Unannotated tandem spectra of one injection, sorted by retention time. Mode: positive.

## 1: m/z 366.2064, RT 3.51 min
m/z	I(rel) [%]
103.0579	20
120.0824	100
121.0350	9
121.0858	15
133.0585	16
133.0909	10
136.0770	17
139.0399	10
140.0707	10
148.0818	10
150.0671	12
158.1002	13
159.0961	20
166.0885	12
167.0974	10
170.0635	14
173.1282	17
175.1182	14
176.1082	46
183.1118	13
185.8549	13
201.1247	13
205.1229	12
213.0494	10
219.1361	39
221.1329	25
226.1024	10
239.1315	10
239.1837	12
250.1304	11
274.1751	11
275.1626	10
285.0402	10
299.1307	10
309.0893	10
362.1489	10

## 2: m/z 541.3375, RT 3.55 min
m/z	I(rel) [%]
101.0730	16
119.0836	7
120.0845	9
129.0678	12
129.1054	9
132.1051	12
136.0777	8
143.1190	7
157.1355	33
181.0974	21
183.1512	9
185.1320	18
187.1118	9
197.1261	12
201.1217	8
209.0945	16
211.1451	7
213.0894	8
214.1523	19
215.1113	10
215.1415	8
226.1237	7
229.1562	100
230.1618	19
242.1507	17
257.1392	7
279.1427	10
313.1906	19
336.3362	7
337.2217	7
339.2059	13
345.1569	8
355.2382	8
357.2021	9
377.1872	7
421.1756	7

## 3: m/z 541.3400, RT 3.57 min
m/z	I(rel) [%]
101.0736	31
120.0845	15
127.0431	11
156.0130	20
157.1369	47
178.0851	15
179.0387	14
180.1148	12
185.1293	32
187.1069	28
196.1473	12
197.1250	20
200.1434	13
209.0949	16
213.0896	19
214.1599	15
215.1434	16
219.1308	17
223.1116	22
228.1308	14
229.1573	100
229.1983	17
230.1645	14
242.1533	14
254.1398	14
257.1365	17
259.0398	15
279.1371	17
307.1641	15
313.1909	22
337.2139	11
339.2092	31
340.1845	18
340.2781	12
447.0360	11
488.5609	11

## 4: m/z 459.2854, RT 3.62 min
m/z	I(rel) [%]
123.0501	16
129.1013	28
132.1056	16
133.0882	100
134.0917	23
136.0786	26
139.0905	16
143.1209	23
149.0636	25
156.0143	38
160.0839	18
173.1319	20
174.0840	16
177.1134	38
178.0887	61
179.0872	33
189.0940	19
199.1821	17
206.1241	18
214.0788	18
215.1406	55
221.1431	26
227.1802	20
229.1194	33
229.1577	23
243.1305	19
243.1698	16
245.1576	17
265.1282	17
280.1192	21
282.1849	17
322.9789	24
337.1696	23
374.9563	19
384.6718	17
442.1743	22

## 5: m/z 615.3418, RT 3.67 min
m/z	I(rel) [%]
108.0459	14
113.0795	18
114.0327	10
130.0602	10
156.0130	27
169.1393	10
197.1313	14
199.1106	33
214.1477	12
215.1430	19
227.1045	100
228.1060	19
231.1756	10
238.1264	18
245.0707	10
249.1327	17
256.1275	14
304.7342	11
307.0041	10
327.1524	11
331.1720	14
331.2286	10
333.2535	12
338.1768	10
340.1899	26
372.1493	12
422.9315	10
439.2472	11
442.4046	11
453.1502	10
457.2662	17
579.3204	12
583.5264	10
598.3259	12
613.2261	18
613.2936	12

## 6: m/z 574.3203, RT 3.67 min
m/z	I(rel) [%]
91.0560	3
108.0461	10
109.0480	7
129.1058	13
129.1242	4
132.0158	6
156.0136	100
157.0166	15
157.1361	3
158.0085	19
158.0964	3
159.0107	8
183.1153	4
183.1522	4
215.1459	5
237.1264	3
239.1140	3
240.1356	4
243.1365	11
263.1514	3
270.1931	4
279.1354	10
282.1092	4
284.1360	3
285.0235	38
286.0262	19
287.0211	59
288.0235	15
289.0158	8
291.1322	4
292.1177	3
320.1719	3
325.1887	3
339.2430	3
385.2249	8
506.7684	4

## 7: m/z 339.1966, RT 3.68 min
m/z	I(rel) [%]
105.0310	5
115.9467	5
125.0972	5
126.0940	24
132.0856	5
134.0547	5
135.0970	9
136.0775	24
136.9390	6
141.1107	5
148.1077	5
150.0929	7
151.0780	16
163.0894	24
164.0730	8
165.1203	5
166.1239	6
181.0990	70
182.0870	18
182.0981	19
194.1154	6
195.1529	6
196.0995	100
197.0853	12
198.0795	6
222.1280	5
229.1580	8
229.2047	8
247.1100	5
257.1433	5
265.0953	8
277.0860	5
295.1162	7
296.1552	5
318.1301	6
337.1703	6

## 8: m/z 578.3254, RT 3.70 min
m/z	I(rel) [%]
63.9200	4
106.8601	5
120.0811	6
157.1402	7
166.0976	5
173.1319	7
176.1141	5
182.0867	6
183.1142	15
187.1157	5
187.1465	5
189.0699	5
197.1355	6
201.1256	21
201.1514	5
215.1414	6
229.1567	7
233.1321	7
249.1281	7
251.1494	8
279.1376	100
280.1382	16
280.1961	5
281.1434	6
282.1791	16
285.0254	6
292.0672	6
293.1348	9
293.2147	6
297.1654	7
323.0345	5
400.1743	7
425.1126	5
489.1555	5
540.2888	4
575.2405	5

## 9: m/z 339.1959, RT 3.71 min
m/z	I(rel) [%]
103.0541	6
117.0711	6
121.0857	6
135.0903	8
136.0786	14
137.0638	7
141.0588	6
141.1792	5
152.0783	10
158.0910	9
163.0888	59
164.0789	11
164.0893	7
164.1283	6
173.1230	8
177.1107	5
181.0991	100
181.1369	8
182.0828	5
182.1015	10
183.0846	9
189.0235	5
194.1235	7
195.1447	5
196.0990	59
197.0826	25
203.1586	6
225.1132	6
229.0694	6
238.0856	8
282.2128	5
285.0650	5
291.1159	8
306.1830	8
307.1541	6
314.0414	6

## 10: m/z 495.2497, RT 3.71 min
m/z	I(rel) [%]
110.0735	15
120.0836	14
136.0771	18
152.0515	11
156.0117	16
183.1181	14
193.0978	12
197.1351	9
199.1160	10
201.1252	12
207.1275	9
213.0643	9
215.1416	16
229.1261	9
235.0581	10
247.0789	10
249.1683	10
270.0657	11
270.1201	10
274.9819	9
285.0234	9
291.1889	11
296.1383	14
305.1960	9
316.1762	12
326.1430	12
343.1817	13
374.9645	10
375.2301	12
376.9636	16
396.1643	10
437.2463	30
438.2460	13
475.2445	10
493.2300	21
495.2486	100

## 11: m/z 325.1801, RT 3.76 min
m/z	I(rel) [%]
97.0622	3
101.0023	3
120.0835	3
126.0918	5
136.0778	27
136.1169	3
137.0818	9
138.0905	4
138.1349	3
139.0616	3
144.0801	3
146.0697	3
150.0549	4
150.1043	3
152.9770	3
156.1277	3
164.0087	3
164.0730	100
165.0746	9
166.1006	3
177.0551	4
182.0847	16
185.0572	3
185.0870	3
205.1040	3
221.0511	3
224.1680	3
230.0392	3
237.0776	3
266.0778	3
266.1320	3
285.2785	5
291.1754	3
295.1916	3
308.1479	3
310.1261	3

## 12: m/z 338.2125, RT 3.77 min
m/z	I(rel) [%]
115.0560	10
120.0860	22
129.0714	11
135.0937	13
137.0554	10
144.1350	12
145.0457	11
150.0556	14
151.0712	11
157.1072	12
161.0867	13
163.0880	58
164.1014	12
164.9963	12
165.0706	11
169.1058	10
181.0994	100
181.1384	10
185.1654	11
189.0285	11
195.0364	11
196.1016	39
197.0954	23
202.8470	11
203.1586	12
211.0275	12
213.0914	18
218.1026	11
229.1296	16
231.1016	10
238.0672	10
271.1011	10
295.2462	11
309.0803	13
311.1376	12
331.0941	12

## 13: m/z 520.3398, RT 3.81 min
m/z	I(rel) [%]
120.0806	7
129.1010	14
131.0724	12
133.0871	100
136.0795	10
141.1070	7
156.0102	12
164.0801	9
171.1130	12
175.1015	9
177.1147	38
185.1332	7
201.1224	16
207.1189	8
213.0925	8
219.0977	8
221.0956	8
221.1392	27
222.8518	7
229.1900	8
230.0821	8
233.1765	8
238.1626	7
239.1038	7
247.1112	9
265.1638	10
270.1107	9
302.0929	7
305.1181	7
327.2045	11
343.1490	11
354.1744	11
465.6780	7
483.1850	11
503.3122	33
504.3203	8

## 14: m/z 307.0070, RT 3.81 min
m/z	I(rel) [%]
121.0855	48
123.0449	26
133.0799	28
138.0918	67
145.1009	21
149.0717	100
159.0906	34
163.0859	23
167.0815	34
168.0955	27
173.1103	27
175.0114	22
181.0995	25
184.1129	26
201.1065	25
203.1554	25
204.1602	32
215.1221	40
219.1225	22
226.1266	32
228.1293	24
230.1344	21
231.1148	28
232.1239	68
233.1293	51
243.1123	38
246.1371	42
247.1481	26
256.1230	22
260.1191	64
261.1247	40
261.1641	51
262.1707	39
271.1461	49
288.1742	25
289.1580	74

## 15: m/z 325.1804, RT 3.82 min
m/z	I(rel) [%]
103.0560	7
109.0712	4
122.0633	8
123.0471	3
124.0754	6
126.0942	26
136.0382	3
136.0779	69
136.1103	3
136.9881	3
137.0635	20
137.0827	13
138.0655	6
154.0878	5
163.9936	4
164.0730	100
165.0594	9
165.1002	3
166.0644	3
178.1238	3
181.0637	3
182.0848	38
183.0809	7
194.0247	3
200.0954	6
218.1205	3
222.1151	5
224.0195	3
237.1024	3
241.1474	3
245.1164	4
250.1125	3
252.1037	4
270.1195	4
274.1071	6
315.2159	3

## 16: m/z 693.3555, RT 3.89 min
m/z	I(rel) [%]
126.0596	12
129.1063	16
164.0698	11
186.1573	12
187.0529	10
187.1055	24
187.1426	10
188.1110	13
201.1235	19
203.0652	11
215.1032	33
216.1101	11
229.1607	11
240.1266	11
242.1175	12
272.1410	12
279.1369	100
280.1374	11
285.0279	14
291.0806	14
298.1455	21
299.1422	27
313.1967	12
316.1573	32
322.9705	14
393.2185	10
397.2126	16
406.9710	12
447.1044	11
448.0169	14
474.2919	22
477.2522	13
538.6640	10
617.7169	11
629.1520	11
642.9832	14

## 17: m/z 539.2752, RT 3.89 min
m/z	I(rel) [%]
45.0291	9
121.1013	10
136.0762	16
145.0649	10
149.9656	9
157.1577	9
159.0980	9
176.0753	11
195.0854	9
214.1249	16
215.1410	13
231.1329	11
237.1359	11
239.1358	10
254.1434	14
263.1445	12
265.0964	10
275.1583	13
279.1343	12
285.1391	13
331.1255	11
331.6805	9
342.1112	10
346.1008	14
348.1155	14
358.2086	14
365.2441	10
375.1572	13
394.6744	9
409.1381	14
436.1891	13
441.0808	9
481.2670	12
532.1191	12
537.2655	22
539.2731	100

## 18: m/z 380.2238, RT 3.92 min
m/z	I(rel) [%]
101.0722	17
110.0731	10
120.0834	58
129.1110	13
134.0596	12
137.0501	10
142.1230	20
143.1175	21
144.0700	10
154.0857	10
158.0981	16
166.0851	16
169.1407	10
170.1003	10
176.1124	31
185.1099	11
187.1475	100
188.0195	12
188.1563	11
188.9939	12
197.0913	14
215.1037	11
215.1416	16
221.1304	54
233.1739	12
250.1259	10
266.1141	10
269.1448	12
279.1745	14
319.1777	16
331.2159	11
334.8963	10
335.1716	12
336.1669	12
371.1683	10
378.1747	14

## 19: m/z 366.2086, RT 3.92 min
m/z	I(rel) [%]
103.0588	15
120.0832	61
123.0429	11
136.0786	16
144.0830	19
151.8142	8
152.0736	13
161.0164	7
162.0938	29
166.0964	8
171.1206	8
173.1051	7
173.1334	14
176.0747	10
179.1283	7
189.1715	7
199.0744	10
201.1299	10
202.1064	7
205.1016	10
207.1140	100
208.1181	12
210.0836	7
211.1503	14
214.1561	8
216.1466	7
244.0988	10
258.0788	8
279.1133	7
283.1516	7
301.1564	8
303.1978	8
319.1616	9
334.6780	8
341.2428	7
364.2160	7

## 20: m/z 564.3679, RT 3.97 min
m/z	I(rel) [%]
70.9614	9
133.0887	100
133.1145	9
134.0935	14
136.0772	20
173.0975	9
175.1012	19
177.1151	69
179.0956	9
185.1622	9
187.1088	10
187.2003	11
189.0577	9
199.2178	8
203.1050	11
215.1436	10
221.1400	16
261.0414	8
265.2203	10
276.1526	9
293.2118	9
309.1849	9
323.2395	13
328.2081	8
335.9853	9
356.7365	10
360.9047	17
368.1420	11
415.1250	13
424.1360	10
434.6559	9
451.1753	8
459.3140	9
547.3385	22
548.3389	11
562.3131	12

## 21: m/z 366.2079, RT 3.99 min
m/z	I(rel) [%]
105.0375	8
108.0912	7
111.0452	11
120.0836	38
128.1096	23
129.1003	7
141.1018	7
143.1207	6
150.0968	7
161.0822	7
162.0952	8
166.0882	8
168.1042	22
171.1182	7
173.1319	100
174.1311	21
178.1348	7
194.1062	11
195.0371	6
201.1271	8
201.1583	7
207.1148	8
225.0864	6
239.1391	8
240.1436	10
247.1360	6
269.1397	7
276.0631	7
284.1372	10
287.1102	11
303.1826	7
304.6660	7
308.1211	8
308.1630	8
319.1651	9
364.2260	15

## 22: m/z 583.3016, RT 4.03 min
m/z	I(rel) [%]
120.0859	14
126.1227	8
136.0778	8
152.0720	7
164.0765	8
171.1150	11
172.1237	8
203.0690	9
215.1431	11
221.1705	9
244.1364	8
251.1557	7
254.0377	7
276.1308	8
277.1283	8
302.1582	7
312.1537	8
316.0294	8
324.9828	9
329.1672	8
332.0514	7
338.1243	8
342.0956	9
348.0837	7
353.1809	7
371.3013	7
416.1469	13
422.2761	8
426.8552	7
455.2214	8
485.7435	7
497.7727	8
498.1630	10
550.2479	11
569.3511	10
583.3054	100

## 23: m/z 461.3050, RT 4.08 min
m/z	I(rel) [%]
120.0855	38
129.1065	16
134.0650	26
136.0773	35
142.0881	19
156.1009	27
164.1129	25
179.0718	30
181.1336	29
182.1168	19
183.1139	20
201.1273	49
212.1049	36
213.0994	21
215.1409	21
226.0357	22
233.1514	31
263.1427	20
264.8979	18
288.8541	17
308.9555	18
314.1094	21
332.2277	37
344.1631	17
351.2126	21
372.7289	20
397.2870	47
415.3032	41
441.1989	19
443.2777	24
444.2029	19
444.3216	26
445.3247	21
459.2362	30
459.2899	23
461.3084	100

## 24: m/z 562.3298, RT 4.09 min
m/z	I(rel) [%]
109.9962	13
120.0835	28
136.0770	14
157.1038	39
157.1373	18
160.0243	13
173.0488	13
173.1332	16
179.0875	13
180.1078	14
185.0934	74
185.1295	18
187.0898	26
203.1085	20
215.0943	13
215.1421	100
216.1472	43
219.1347	21
219.1490	19
229.1631	18
233.1675	26
238.1171	17
243.1492	15
261.1615	27
274.1082	16
284.1617	16
302.1763	30
303.1782	21
305.2249	15
369.0806	13
375.1890	13
399.2062	15
439.1637	19
445.1843	15
482.1087	13
526.0076	13

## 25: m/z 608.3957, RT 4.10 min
m/z	I(rel) [%]
124.0019	10
133.0879	100
134.0908	26
136.0753	20
155.0795	10
159.0881	10
159.0975	17
177.0585	13
177.1152	55
179.1314	16
187.1460	12
197.1257	19
203.1254	10
215.1355	14
221.1417	19
239.1090	12
239.1469	14
259.1150	11
309.1999	13
310.1134	15
312.1968	10
330.2018	11
332.2322	16
342.1418	10
353.2197	10
357.2425	14
384.1619	14
399.1217	10
422.6597	11
422.7087	10
434.1506	10
503.3118	17
545.2184	11
583.7789	10
591.3705	17
592.3721	10

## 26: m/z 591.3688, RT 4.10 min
m/z	I(rel) [%]
107.0497	19
114.9627	19
120.0823	49
133.0890	100
136.0769	36
157.1014	20
166.0855	20
177.1144	58
183.1578	23
185.0975	26
186.1304	26
187.1482	20
199.1776	26
201.1302	21
214.1221	31
215.1411	21
217.0901	19
217.1183	36
221.1344	21
229.1192	23
229.1577	80
235.1137	21
249.1266	64
249.1650	50
250.1766	21
259.1022	20
265.1686	20
268.1646	23
277.1552	26
279.1394	38
317.1935	25
321.1393	22
350.1156	24
354.2162	25
441.1408	20
465.2104	21

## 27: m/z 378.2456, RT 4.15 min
m/z	I(rel) [%]
62.0136	2
91.0572	2
103.0565	5
103.0782	2
104.0559	4
120.0839	100
121.0854	10
126.9860	3
131.0612	3
132.0827	3
132.1055	3
158.1045	4
172.1183	11
176.1111	5
177.1118	3
184.0458	3
191.1608	3
194.1038	3
199.0668	2
203.1105	2
217.1438	16
219.1200	2
219.1528	16
233.1640	9
235.0992	3
238.0810	2
239.1249	3
247.1465	3
252.1571	3
253.0982	3
263.1472	5
279.1751	11
280.1757	3
297.1056	2
321.1398	2
335.2651	2

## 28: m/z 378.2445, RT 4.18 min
m/z	I(rel) [%]
101.0089	4
103.0586	8
104.0533	4
108.0834	5
120.0837	100
121.0873	7
127.0599	4
132.1033	4
136.0797	5
148.0798	4
156.0145	5
172.1173	23
189.0771	4
200.1255	4
210.0078	4
216.0743	4
217.1395	9
218.1400	4
219.1513	13
220.1526	6
221.1233	5
229.1588	8
233.1690	17
238.1208	4
247.1564	5
255.1110	4
256.0433	4
263.1412	6
279.1750	7
280.9337	4
282.1444	4
296.0910	4
332.1918	4
333.1563	5
335.0721	5
337.1932	6

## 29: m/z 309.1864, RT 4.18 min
m/z	I(rel) [%]
96.0919	14
103.0529	11
111.8828	15
114.0143	14
117.0675	12
122.0641	23
124.0728	13
126.0943	31
127.0890	19
133.0737	13
136.0788	49
138.0943	49
142.0672	12
150.9417	12
152.0742	22
163.0856	16
164.0754	32
166.0893	100
167.0991	33
170.0905	11
174.0879	12
181.9832	12
183.1175	12
203.1201	12
206.0514	14
218.1202	21
228.1031	12
243.9161	11
245.1346	12
257.0813	12
260.0731	11
261.0742	12
263.1778	26
268.7155	14
291.1364	12
291.1739	13

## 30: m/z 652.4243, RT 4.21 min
m/z	I(rel) [%]
133.0888	100
159.0871	11
175.0984	37
177.1153	96
178.1133	13
201.1302	11
215.1462	11
221.1412	13
229.0407	11
244.1334	13
285.8660	11
302.1096	11
321.1742	11
327.2120	12
331.1800	13
337.2074	11
339.2476	11
347.1167	10
347.1703	17
352.1291	11
353.2244	15
362.1376	10
367.0109	11
373.1521	12
394.6883	11
394.9292	11
402.1275	10
407.1536	11
411.0576	11
423.1736	12
441.2251	10
459.2772	20
496.1954	14
630.2876	12
635.3939	22
636.3874	12

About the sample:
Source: Homo sapiens
Mass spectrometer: maXis
Study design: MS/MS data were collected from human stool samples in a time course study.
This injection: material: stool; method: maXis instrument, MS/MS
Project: Human Stool Study from Human Stool
Repository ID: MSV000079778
